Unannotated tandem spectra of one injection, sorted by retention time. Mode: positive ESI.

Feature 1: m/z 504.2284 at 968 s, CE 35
(358.144,999)
(260.133,616)
(486.216,387)
(245.057,344)
(147.039,119)
(468.230,84)
(487.205,76)
(469.311,59)
(329.867,56)
(243.158,37)

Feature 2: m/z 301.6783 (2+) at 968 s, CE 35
(292.928,999)
(471.312,448)
(283.954,111)
(278.588,95)
(375.258,68)
(270.032,62)
(132.005,36)

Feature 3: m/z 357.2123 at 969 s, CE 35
(244.149,999)
(211.059,548)
(147.062,278)
(183.139,139)
(340.212,110)
(129.992,74)
(339.243,45)

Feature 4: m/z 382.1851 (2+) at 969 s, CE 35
(373.258,999)
(535.351,936)
(616.407,363)
(201.086,348)
(228.975,312)
(536.351,140)
(406.254,134)
(364.208,104)
(596.345,87)
(340.064,87)
(147.994,70)
(599.320,53)
(312.183,50)
(358.255,49)
(294.733,42)
(389.413,41)
(489.546,34)
(374.177,34)
(341.567,33)
(359.418,32)
(349.001,31)

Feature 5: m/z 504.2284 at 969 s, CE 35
(487.239,999)
(261.109,878)
(359.077,573)
(358.027,517)
(260.088,375)
(246.036,274)
(245.073,180)
(469.193,142)
(463.048,128)
(244.205,111)
(458.894,94)
(330.923,90)
(470.014,86)
(376.344,67)
(436.881,62)
(147.193,59)
(447.529,57)
(330.023,55)
(488.150,54)
(351.994,43)
(226.070,36)
(486.251,34)

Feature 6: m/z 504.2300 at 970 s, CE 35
(358.175,999)
(260.216,744)
(486.195,439)
(245.084,316)
(146.992,169)
(468.258,78)
(469.345,66)
(487.245,63)
(330.114,58)

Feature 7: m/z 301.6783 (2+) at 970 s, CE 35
(292.922,999)
(471.371,425)
(284.139,96)
(278.660,96)
(375.271,56)
(270.018,54)
(342.237,33)
(261.213,31)

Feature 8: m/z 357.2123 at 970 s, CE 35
(244.209,999)
(211.094,460)
(147.010,187)
(183.071,86)
(340.282,60)
(339.210,50)
(130.017,48)

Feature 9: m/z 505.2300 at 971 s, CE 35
(359.152,999)
(358.074,859)
(260.134,717)
(261.199,699)
(487.194,540)
(245.032,350)
(486.372,309)
(246.091,173)
(488.233,167)
(468.807,145)
(147.019,111)
(469.502,96)
(470.359,93)
(329.789,83)
(330.665,80)
(340.020,64)
(408.841,59)
(147.959,47)
(385.254,37)
(390.172,36)
(422.790,35)
(305.311,34)

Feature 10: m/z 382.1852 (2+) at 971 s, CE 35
(535.321,999)
(373.231,899)
(616.390,335)
(201.082,322)
(228.993,290)
(406.328,155)
(340.078,137)
(364.458,120)
(596.354,79)
(389.265,61)
(148.027,60)
(599.339,52)
(536.458,48)
(294.848,46)
(598.336,35)
(489.514,33)
(278.174,30)

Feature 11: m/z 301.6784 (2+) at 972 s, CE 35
(292.931,999)
(471.393,475)
(278.580,99)
(284.220,85)
(375.153,61)
(269.904,53)
(283.562,31)
(131.974,31)

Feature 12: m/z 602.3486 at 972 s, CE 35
(585.396,999)
(584.327,699)
(471.350,561)
(244.025,538)
(436.382,375)
(454.451,345)
(453.237,320)
(411.369,246)
(325.356,224)
(357.316,224)
(343.282,181)
(375.200,156)
(474.410,155)
(443.305,150)
(342.066,142)
(472.303,140)
(566.632,120)
(243.163,118)
(309.271,98)
(344.166,97)
(425.975,92)
(435.255,90)
(567.328,86)
(456.241,78)
(225.824,71)
(557.487,70)
(438.827,69)
(455.389,63)
(556.565,62)
(549.311,60)
(326.158,60)
(338.882,50)
(523.479,49)
(213.192,46)
(586.277,45)
(215.917,43)

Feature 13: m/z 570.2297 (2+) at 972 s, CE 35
(521.504,999)
(512.440,202)
(561.305,90)
(487.344,50)

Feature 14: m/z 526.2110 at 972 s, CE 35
(282.208,999)
(411.336,812)
(509.346,619)
(380.171,126)
(365.268,111)
(436.394,104)
(467.308,104)
(347.146,90)
(398.339,58)
(394.457,53)
(481.315,47)
(508.361,41)
(352.262,41)
(267.115,40)

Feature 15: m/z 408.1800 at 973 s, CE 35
(245.163,999)
(261.142,687)
(233.137,201)
(136.109,198)
(372.009,183)
(391.200,79)
(390.279,74)
(357.125,64)
(364.382,43)
(176.163,34)
(216.873,34)
(399.405,31)

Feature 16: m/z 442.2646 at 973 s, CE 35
(230.061,999)
(213.132,41)

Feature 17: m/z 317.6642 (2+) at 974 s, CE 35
(406.271,999)
(228.982,613)
(201.145,274)
(309.275,192)
(308.661,181)
(294.611,141)
(485.485,129)
(270.772,57)
(406.995,33)

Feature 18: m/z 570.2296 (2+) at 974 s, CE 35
(521.477,999)
(512.569,143)
(561.349,83)
(486.787,40)
(561.965,35)

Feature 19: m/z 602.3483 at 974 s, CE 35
(585.376,999)
(584.451,608)
(454.289,524)
(471.359,493)
(244.046,453)
(453.288,378)
(436.292,329)
(375.280,291)
(474.280,275)
(586.376,260)
(325.148,228)
(567.429,224)
(357.261,213)
(343.303,207)
(456.411,203)
(489.316,198)
(443.339,153)
(566.436,136)
(358.178,134)
(411.105,134)
(472.452,132)
(243.289,129)
(226.153,126)
(324.268,117)
(326.182,112)
(297.345,102)
(408.346,94)
(457.350,93)
(342.246,83)
(568.323,80)
(339.198,77)
(340.244,72)
(455.352,72)
(426.296,71)
(439.220,68)
(409.375,65)

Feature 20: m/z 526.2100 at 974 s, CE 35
(282.169,999)
(411.267,838)
(509.362,431)
(398.409,117)
(380.282,109)
(467.138,88)
(365.174,85)
(508.257,66)
(481.410,62)
(436.253,60)
(394.272,50)
(286.114,48)
(169.118,44)
(352.244,40)
(267.144,34)
(347.309,34)
(437.351,32)

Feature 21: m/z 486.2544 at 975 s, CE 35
(373.317,999)
(258.155,988)
(259.086,633)
(276.150,352)
(468.338,199)
(241.123,178)
(339.169,132)
(211.049,78)
(321.327,67)
(469.364,56)
(383.349,41)
(356.212,31)

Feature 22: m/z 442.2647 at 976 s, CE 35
(230.058,999)
(213.031,47)

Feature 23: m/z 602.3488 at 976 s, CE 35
(585.516,999)
(471.382,727)
(584.414,598)
(454.369,516)
(453.287,439)
(375.185,349)
(244.138,308)
(567.423,291)
(357.207,287)
(325.298,286)
(358.193,264)
(556.509,250)
(343.205,214)
(435.253,210)
(408.423,193)
(226.123,186)
(456.421,179)
(297.360,177)
(436.235,168)
(439.004,148)
(474.293,129)
(260.932,126)
(342.267,113)
(489.231,108)
(426.279,98)
(315.081,92)
(339.127,85)
(411.245,80)
(549.420,75)
(425.424,73)
(294.112,73)
(326.108,72)
(214.244,71)
(487.403,60)
(443.231,60)
(322.194,54)

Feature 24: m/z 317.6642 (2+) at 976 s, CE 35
(406.286,999)
(229.055,537)
(201.145,270)
(308.598,176)
(309.263,124)
(485.362,118)
(294.683,102)
(270.798,35)
(389.186,32)

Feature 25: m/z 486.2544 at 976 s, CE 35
(373.231,999)
(374.259,878)
(258.135,847)
(259.155,761)
(276.162,619)
(469.281,321)
(260.143,272)
(241.121,241)
(468.220,105)
(340.374,96)
(211.169,84)
(443.091,73)
(357.195,71)
(339.146,67)
(277.147,66)
(440.872,62)
(322.181,56)
(242.067,55)
(226.039,55)
(358.376,50)
(356.395,46)
(425.505,41)
(375.419,33)
(478.450,33)
(334.163,32)

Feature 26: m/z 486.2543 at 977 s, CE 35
(373.218,999)
(258.129,810)
(259.090,635)
(276.204,470)
(468.322,224)
(241.161,152)
(339.223,123)
(211.110,110)
(469.276,79)
(226.129,66)
(321.291,52)
(371.298,37)
(383.277,35)
(440.312,32)

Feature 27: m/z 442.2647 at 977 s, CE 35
(230.186,999)
(213.115,35)

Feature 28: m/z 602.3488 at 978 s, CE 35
(585.417,999)
(471.388,899)
(584.454,882)
(454.230,673)
(453.293,639)
(244.119,568)
(474.316,546)
(489.471,426)
(325.209,345)
(567.493,286)
(566.470,269)
(375.273,265)
(357.194,253)
(456.461,251)
(343.275,242)
(435.440,215)
(339.340,193)
(226.153,185)
(342.327,171)
(341.255,167)
(425.701,160)
(556.395,159)
(457.308,149)
(391.431,140)
(358.210,135)
(408.333,134)
(340.217,132)
(436.303,132)
(443.301,127)
(410.949,122)
(326.102,119)
(243.069,111)
(324.203,110)
(455.328,107)
(327.194,105)
(484.340,104)

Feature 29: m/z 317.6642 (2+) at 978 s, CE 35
(406.284,999)
(229.087,503)
(308.893,297)
(201.074,270)
(485.468,101)
(294.666,79)
(270.736,40)
(295.285,37)

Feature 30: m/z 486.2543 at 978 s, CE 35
(373.207,999)
(259.104,932)
(258.121,851)
(374.243,712)
(276.151,409)
(469.311,260)
(260.104,215)
(468.329,147)
(241.081,140)
(277.249,124)
(339.347,97)
(340.321,92)
(242.104,89)
(211.118,84)
(451.227,40)
(226.076,39)
(470.296,38)
(452.415,38)
(322.268,34)
(182.960,33)
(357.409,32)

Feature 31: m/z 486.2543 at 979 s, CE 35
(258.147,999)
(373.256,914)
(259.009,464)
(276.172,450)
(211.106,187)
(339.349,147)
(241.074,129)
(468.384,111)
(183.117,53)
(226.145,48)

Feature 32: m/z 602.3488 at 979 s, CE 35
(585.430,999)
(584.542,792)
(471.290,739)
(453.367,555)
(244.106,406)
(343.218,382)
(375.298,380)
(454.247,310)
(436.407,307)
(474.292,278)
(489.314,253)
(324.951,226)
(243.201,225)
(357.301,221)
(556.429,206)
(407.918,201)
(566.515,196)
(297.260,191)
(342.349,182)
(456.435,160)
(411.386,159)
(309.273,148)
(294.056,142)
(261.154,140)
(418.385,120)
(567.601,116)
(225.993,116)
(326.246,97)
(486.347,92)
(439.244,89)
(443.496,86)
(339.321,86)
(311.257,64)
(455.769,63)
(279.296,51)
(211.896,50)

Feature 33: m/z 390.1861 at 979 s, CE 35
(372.104,999)
(147.949,143)
(354.163,113)
(242.988,108)
(380.709,83)
(224.992,58)

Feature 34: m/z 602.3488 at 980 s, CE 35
(585.339,999)
(584.431,556)
(471.487,489)
(454.317,487)
(453.273,440)
(375.259,397)
(489.554,374)
(244.014,363)
(436.248,273)
(343.151,236)
(586.391,202)
(325.313,186)
(474.312,177)
(435.288,171)
(357.160,165)
(455.344,162)
(426.479,148)
(566.816,144)
(556.364,137)
(568.484,137)
(226.115,135)
(358.230,131)
(339.099,128)
(326.259,122)
(567.499,121)
(457.276,107)
(342.239,107)
(472.360,103)
(261.064,102)
(557.411,97)
(439.196,97)
(408.401,97)
(309.237,95)
(437.360,92)
(243.069,88)
(470.868,84)

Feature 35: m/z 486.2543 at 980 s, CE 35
(258.177,999)
(259.161,899)
(373.164,845)
(374.273,698)
(276.159,465)
(469.264,325)
(260.103,230)
(277.210,218)
(241.029,187)
(468.345,135)
(339.410,104)
(340.249,75)
(211.153,73)
(242.084,65)
(212.241,65)
(357.324,62)
(356.293,43)
(470.295,40)
(322.264,36)
(183.028,32)

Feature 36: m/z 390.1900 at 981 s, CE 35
(372.110,999)
(147.949,140)
(354.205,114)
(243.112,111)
(380.723,86)
(225.051,48)
(381.427,48)

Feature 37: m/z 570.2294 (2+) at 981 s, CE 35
(521.478,999)
(512.552,166)
(561.556,92)
(552.353,39)

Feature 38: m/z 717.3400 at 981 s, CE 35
(585.288,999)
(567.399,791)
(699.325,400)
(568.224,365)
(489.276,244)
(682.433,225)
(472.371,187)
(700.284,180)
(550.243,111)
(540.205,103)
(456.379,93)
(357.302,85)
(243.940,79)
(681.380,75)
(543.601,71)
(471.070,68)
(455.344,66)
(484.191,62)
(557.322,60)
(262.189,58)
(358.934,58)
(619.108,56)
(664.062,55)
(376.237,53)
(226.119,48)
(586.308,45)
(228.116,42)
(653.511,40)
(454.280,38)
(667.931,37)
(539.196,37)
(340.148,37)
(521.674,35)
(229.188,34)
(323.217,30)

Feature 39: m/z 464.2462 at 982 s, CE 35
(447.274,999)
(350.352,43)

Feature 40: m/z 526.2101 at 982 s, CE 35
(282.213,999)
(411.252,902)
(509.193,537)
(365.005,330)
(467.238,291)
(380.343,252)
(347.309,243)
(286.116,80)
(393.400,65)
(445.241,63)
(353.164,62)
(394.403,58)
(437.881,56)
(267.004,54)
(381.251,51)
(447.970,51)
(352.414,49)
(342.945,47)
(463.338,46)
(150.977,39)
(398.484,33)
(318.203,31)

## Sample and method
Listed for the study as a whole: food metagenome, blank sample
MS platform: LTQ-FT (Thermo Fisher Scientific)
Run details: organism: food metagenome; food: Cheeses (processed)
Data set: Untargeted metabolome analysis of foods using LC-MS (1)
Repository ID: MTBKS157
